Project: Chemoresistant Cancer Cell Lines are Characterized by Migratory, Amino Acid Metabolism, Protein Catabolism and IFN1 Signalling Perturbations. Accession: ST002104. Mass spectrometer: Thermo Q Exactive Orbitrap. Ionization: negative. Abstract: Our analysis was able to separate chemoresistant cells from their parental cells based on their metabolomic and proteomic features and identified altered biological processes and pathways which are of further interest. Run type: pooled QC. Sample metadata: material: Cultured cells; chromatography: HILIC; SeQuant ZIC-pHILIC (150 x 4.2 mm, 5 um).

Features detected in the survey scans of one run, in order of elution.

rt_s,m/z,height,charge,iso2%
415,107.9338,2.1e6,-,-
415,199.1701,1.1e6,1,-
416,494.5915,2.5e6,-,-
416,312.7756,1.4e6,-,-
416,488.5990,1.3e6,-,-
416,577.5753,7.7e5,-,-
416,230.8270,5.9e5,-,-
416,301.7939,5.4e5,-,-
416,763.5589,4.7e5,-,-
417,105.9357,3.6e6,-,-
417,227.2013,2.9e6,-,-
417,385.2334,8.0e5,2,-
417,392.7234,4.4e5,-,-
418,278.7695,6.1e5,-,-
418,219.8643,3.9e5,-,-
419,237.1241,1.2e6,-,-
419,313.8117,4.7e5,-,-
419,130.9309,4.4e5,-,-
419,319.7597,3.9e5,-,-
420,490.5956,3.2e6,-,-
420,585.2031,1.7e6,-,-
420,581.5268,1.2e6,-,-
420,281.0591,1.2e6,2,-
420,583.5239,1.1e6,-,-
420,527.3443,8.4e5,1,-
420,487.3050,8.4e5,1,36
420,154.0871,8.0e5,-,-
420,315.8093,7.4e5,-,-
420,297.8164,6.0e5,-,-
420,390.7257,5.8e5,-,-
420,333.0913,4.5e5,-,-
420,265.1473,4.1e5,-,-
421,391.2847,2.2e6,1,-
421,587.2005,2.2e6,1,42
421,407.6562,1.4e6,-,-
421,496.5890,1.2e6,-,-
421,128.9172,6.5e5,-,-
421,228.8292,6.4e5,-,-
421,143.1074,5.4e5,-,-
421,549.2705,5.1e5,-,-
421,753.5110,5.0e5,-,-
421,674.4543,3.9e5,-,-
422,448.3062,1.4e6,1,-
422,597.3037,1.3e6,1,-
422,171.1024,7.4e5,-,-
422,221.8618,4.8e5,-,-
422,91.0219,3.9e5,-,-
423,171.0660,2.9e6,-,-
423,242.1865,2.7e6,-,-
423,96.9695,1.4e6,-,-
423,149.0605,1.4e6,-,-
423,110.0245,1.1e6,-,-
423,174.0593,7.4e5,-,-
423,288.1559,7.0e5,-,-
423,200.1416,5.1e5,-,-
423,287.1606,4.9e5,-,-
423,228.2043,4.6e5,-,-
423,164.0350,4.4e5,-,-
423,299.7964,4.3e5,-,-
423,127.0398,3.0e6,-,-
423,279.0804,2.2e6,-,-
423,241.9959,1.8e6,2,-
423,242.9943,8.7e5,-,-
423,157.0867,8.4e5,-,-
423,241.0717,6.9e5,-,-
423,514.2848,6.9e5,-,-
423,145.0868,6.0e5,-,-
423,372.1555,5.9e5,-,-
423,142.0996,4.5e5,-,-
424,823.3924,8.3e5,-,-
424,226.8768,4.0e5,-,-
425,1031.5524,2.1e6,1,29
425,414.9689,1.5e6,1,50
425,452.9443,6.5e5,-,-
425,213.0762,4.9e5,-,-
425,226.0174,4.8e5,-,-
425,185.0816,4.5e5,-,-
426,579.2155,2.6e6,1,-
426,742.1406,1.9e6,-,-
426,769.0268,1.2e6,-,-
426,375.0300,9.8e5,-,-
426,376.0136,8.8e5,-,-
426,771.0239,8.5e5,-,-
426,464.3017,8.5e5,-,-
426,195.0446,8.0e5,-,-
426,159.0560,6.8e5,-,-
426,450.9471,6.6e5,-,-
426,255.1133,6.3e5,-,-
426,206.0821,5.3e5,-,-
426,508.1202,5.0e5,-,-
426,729.0863,4.7e5,-,-
426,199.0609,4.6e5,-,-
427,262.5784,3.6e6,2,-
427,707.1039,2.9e6,1,-
427,526.1618,2.8e6,-,-
427,126.0016,2.7e6,-,-
427,169.9913,2.6e6,-,-
427,209.0452,2.6e6,-,-
427,133.0868,2.6e6,-,-
427,160.0436,2.1e6,-,-
